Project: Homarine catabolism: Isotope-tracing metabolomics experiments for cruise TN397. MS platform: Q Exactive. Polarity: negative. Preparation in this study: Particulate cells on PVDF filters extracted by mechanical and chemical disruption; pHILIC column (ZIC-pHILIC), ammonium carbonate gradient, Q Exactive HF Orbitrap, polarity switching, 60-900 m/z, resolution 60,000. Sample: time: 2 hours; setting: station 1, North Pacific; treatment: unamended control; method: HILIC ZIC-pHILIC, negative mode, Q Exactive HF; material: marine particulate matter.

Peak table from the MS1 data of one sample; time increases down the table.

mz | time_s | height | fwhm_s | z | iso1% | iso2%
101.0345 | 1476 | 3.0e5 | 72 | - | - | -
147.0556 | 1476 | 6.3e4 | 16 | - | - | -
112.0268 | 1476 | 6.0e4 | 42 | - | - | -
124.0269 | 1476 | 5.7e4 | 8 | - | - | -
101.9822 | 1476 | 5.5e4 | 19 | - | - | -
196.0723 | 1476 | 4.8e4 | 19 | - | - | -
153.0492 | 1476 | 4.6e4 | 11 | - | - | -
161.0826 | 1476 | 4.2e4 | 11 | - | - | -
123.0190 | 1476 | 4.7e5 | 72 | - | - | -
184.0069 | 1476 | 3.7e5 | 84 | - | - | -
98.0349 | 1476 | 3.0e5 | 81 | - | - | -
129.0296 | 1476 | 2.9e5 | 75 | - | - | -
87.0189 | 1476 | 2.9e5 | 74 | - | - | -
67.0289 | 1476 | 2.7e5 | 83 | - | - | -
101.0233 | 1476 | 2.7e5 | 89 | - | - | -
109.0032 | 1478 | 1.2e5 | 68 | - | - | -
61.0270 | 1478 | 8.9e4 | 16 | - | - | -
68.0242 | 1478 | 6.6e4 | 11 | - | - | -
138.0381 | 1478 | 6.2e4 | 21 | - | - | -
159.0404 | 1478 | 5.6e4 | 12 | - | - | -
192.9720 | 1478 | 5.1e4 | 18 | - | - | -
191.0933 | 1478 | 5.0e4 | 11 | - | - | -
206.0681 | 1478 | 5.9e4 | 15 | - | - | -
124.0722 | 1478 | 4.6e4 | 8 | - | - | -
183.0406 | 1478 | 4.4e4 | 9 | - | - | -
126.0550 | 1478 | 4.4e4 | 22 | - | - | -
124.9982 | 1478 | 4.2e4 | 5 | - | - | -
117.0199 | 1479 | 9.0e4 | 18 | - | - | -
209.0677 | 1479 | 7.4e4 | 68 | - | - | -
118.0037 | 1479 | 6.3e4 | 23 | - | - | -
115.0291 | 1479 | 6.1e4 | 22 | - | - | -
208.9497 | 1479 | 5.5e4 | 11 | - | - | -
106.0159 | 1479 | 5.2e4 | 8 | - | - | -
83.0127 | 1479 | 4.7e4 | 6 | - | - | -
183.0517 | 1479 | 4.2e4 | 11 | - | - | -
129.0911 | 1480 | 1.5e5 | 100 | - | - | -
120.0274 | 1480 | 5.9e4 | 13 | - | - | -
143.0705 | 1480 | 5.1e4 | 29 | - | - | -
121.0286 | 1481 | 3.0e5 | 133 | - | - | -
112.9982 | 1481 | 2.4e5 | 75 | - | - | -
85.0283 | 1481 | 1.5e5 | 90 | - | - | -
157.0611 | 1481 | 6.4e4 | 46 | - | - | -
72.0079 | 1482 | 4.2e5 | 31 | - | - | -
117.0546 | 1482 | 5.2e4 | 7 | - | - | -
144.9747 | 1482 | 4.2e4 | 11 | - | - | -
88.0029 | 1483 | 3.2e5 | 83 | - | - | -
92.9738 | 1483 | 4.9e4 | 13 | - | - | -
111.9880 | 1483 | 4.8e4 | 18 | - | - | -
119.0353 | 1484 | 7.2e4 | 27 | - | - | -
125.0540 | 1484 | 4.7e4 | 6 | - | - | -
263.9122 | 1484 | 4.6e4 | 6 | - | - | -
80.0004 | 1484 | 4.2e4 | 7 | - | - | -
115.0390 | 1485 | 2.6e5 | 39 | - | - | -
131.9905 | 1486 | 6.4e4 | 12 | - | - | -
151.0141 | 1487 | 6.8e4 | 6 | - | - | -
132.0293 | 1487 | 6.8e4 | 25 | - | - | -
151.0253 | 1487 | 5.8e4 | 29 | - | - | -
131.0454 | 1487 | 4.6e4 | 9 | - | - | -
87.0076 | 1488 | 5.3e5 | 41 | - | - | -
100.0029 | 1488 | 3.7e5 | 71 | - | - | -
128.0343 | 1488 | 2.0e5 | 70 | - | - | -
153.0661 | 1488 | 7.3e4 | 71 | - | - | -
106.0159 | 1488 | 7.1e4 | 5 | - | - | -
101.0597 | 1489 | 2.5e5 | 491 | - | - | -
71.0127 | 1489 | 2.0e5 | 78 | - | - | -
173.0826 | 1489 | 7.2e4 | 13 | - | - | -
63.9612 | 1489 | 6.1e4 | 11 | - | - | -
115.0027 | 1489 | 5.3e4 | 23 | - | - | -
118.0135 | 1489 | 4.5e4 | 21 | - | - | -
178.0728 | 1489 | 4.4e4 | 8 | - | - | -
114.0186 | 1490 | 5.7e5 | 71 | - | - | -
107.0356 | 1490 | 5.6e5 | 4 | - | - | -
115.0754 | 1490 | 3.8e5 | 201 | - | - | -
89.0233 | 1490 | 2.1e5 | 51 | - | - | -
61.0040 | 1490 | 8.6e4 | 12 | - | - | -
157.0246 | 1490 | 5.2e4 | 6 | - | - | -
157.0611 | 1490 | 5.0e4 | 5 | - | - | -
226.8848 | 1490 | 4.9e4 | 15 | - | - | -
96.9590 | 1491 | 4.8e5 | 4 | - | - | -
198.0517 | 1491 | 5.0e4 | 6 | - | - | -
80.9157 | 1492 | 2.0e5 | 75 | - | - | -
172.0067 | 1492 | 5.3e4 | 16 | - | - | -
138.0380 | 1492 | 5.3e4 | 10 | - | - | -
84.0208 | 1493 | 6.4e4 | 6 | - | - | -
129.0547 | 1494 | 1.1e5 | 94 | - | - | -
61.0271 | 1494 | 1.0e5 | 14 | - | - | -
96.0273 | 1494 | 8.0e4 | 9 | - | - | -
76.0028 | 1496 | 5.5e5 | 69 | - | - | -
82.0399 | 1496 | 4.8e5 | 129 | - | - | -
96.0318 | 1496 | 8.5e4 | 13 | - | - | -
66.0166 | 1496 | 5.3e4 | 5 | - | - | -
197.0675 | 1496 | 4.4e4 | 6 | - | - | -
84.0273 | 1497 | 2.4e5 | 57 | - | - | -
78.9177 | 1497 | 1.7e5 | 64 | - | - | -
165.0411 | 1497 | 1.1e5 | 6 | - | - | -
